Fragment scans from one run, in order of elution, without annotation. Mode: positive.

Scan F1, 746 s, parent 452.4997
strong (>30%): 450.978 450.454 450.255 422.376 398.663 386.177 362.210 313.175 289.916 257.268 229.197 229.038 178.984 138.977

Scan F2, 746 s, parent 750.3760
strong (>30%): 711.380 710.383 709.380
medium (5-30%): 712.382 693.345
weak (<5%): 713.385

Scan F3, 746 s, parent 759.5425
strong (>30%): 757.568 648.447 647.448 535.323
medium (5-30%): 758.019 757.367 757.033 756.537 714.372 692.850 649.449 648.986 645.455 601.371 585.399 537.139 536.323 533.317 518.311 517.302 516.378 500.368 498.897 487.984 487.189 472.257 432.256 423.223 422.188 403.167 377.250 320.149 226.944 164.065 146.113 109.099

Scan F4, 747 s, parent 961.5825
strong (>30%): 959.670 958.655 349.129
medium (5-30%): 957.656 902.679 902.597 901.602 900.649 899.616 898.642 894.565 849.411 846.533 841.650 789.480 787.503 729.435 727.499 568.954 510.512 405.193 388.176 368.134 367.143 351.134 344.257 331.121 313.119 305.133 303.124 285.115 252.878 241.121 226.948 195.100 158.958

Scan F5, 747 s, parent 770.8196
strong (>30%): 498.901 430.916 362.919 226.950
medium (5-30%): 757.564 747.399 745.485 711.543 704.641 703.857 702.899 663.416 634.948 634.876 588.999 566.886 552.267 551.307 530.146 497.154 477.320 474.079 473.071 430.955 427.098 417.006 364.939 363.917 291.201 272.175 265.061 246.116 219.065 158.966 143.996 103.058

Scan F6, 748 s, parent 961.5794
strong (>30%): 959.665 958.653
medium (5-30%): 957.729 957.641 903.633 902.599 901.610 899.718 899.648 898.641 759.681 590.363 539.236 477.312 439.168 407.186 390.178 388.171 367.139 360.183 351.142 350.132 349.129 331.113 326.124 321.132 321.069 313.104 303.121 301.087 295.217 288.134 285.112 226.954 146.125 137.116

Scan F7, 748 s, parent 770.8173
strong (>30%): 498.898 226.952
medium (5-30%): 769.162 766.779 702.864 702.419 701.380 664.414 663.401 663.302 638.106 634.887 606.919 595.427 591.412 566.884 549.103 499.903 473.079 473.067 442.285 431.921 430.915 418.022 417.009 363.943 362.929 360.951 345.163 340.964 294.941 284.228 283.172 263.159 223.089 158.964

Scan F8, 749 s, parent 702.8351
strong (>30%): 430.914 362.928 226.952
medium (5-30%): 702.843 701.017 699.539 699.483 699.347 698.995 645.529 645.427 645.352 640.426 634.877 594.388 566.890 498.900 466.535 432.927 431.913 422.381 415.480 405.829 402.237 371.129 363.925 345.163 336.868 294.941 289.094 275.126 267.178 255.837 242.933 158.965 121.029

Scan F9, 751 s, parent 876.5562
strong (>30%): 873.542 872.533 595.251 594.253 593.250
medium (5-30%): 876.561 874.555 873.376 871.551 834.269 702.834 650.828 607.861 597.266 596.260 595.097 592.243 535.239 534.234 533.230 513.409 497.050 461.210 460.212 449.225 448.268 436.934 431.902 430.893 364.912 362.909 335.156 323.103 294.365 275.134 226.939

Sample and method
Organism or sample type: Cyanobacteria
Instrument: maXis
Preparation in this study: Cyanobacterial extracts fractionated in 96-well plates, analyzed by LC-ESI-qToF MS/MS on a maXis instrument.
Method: LC-ESI-qToF MS/MS, maXis
Study: Cyanobacteria
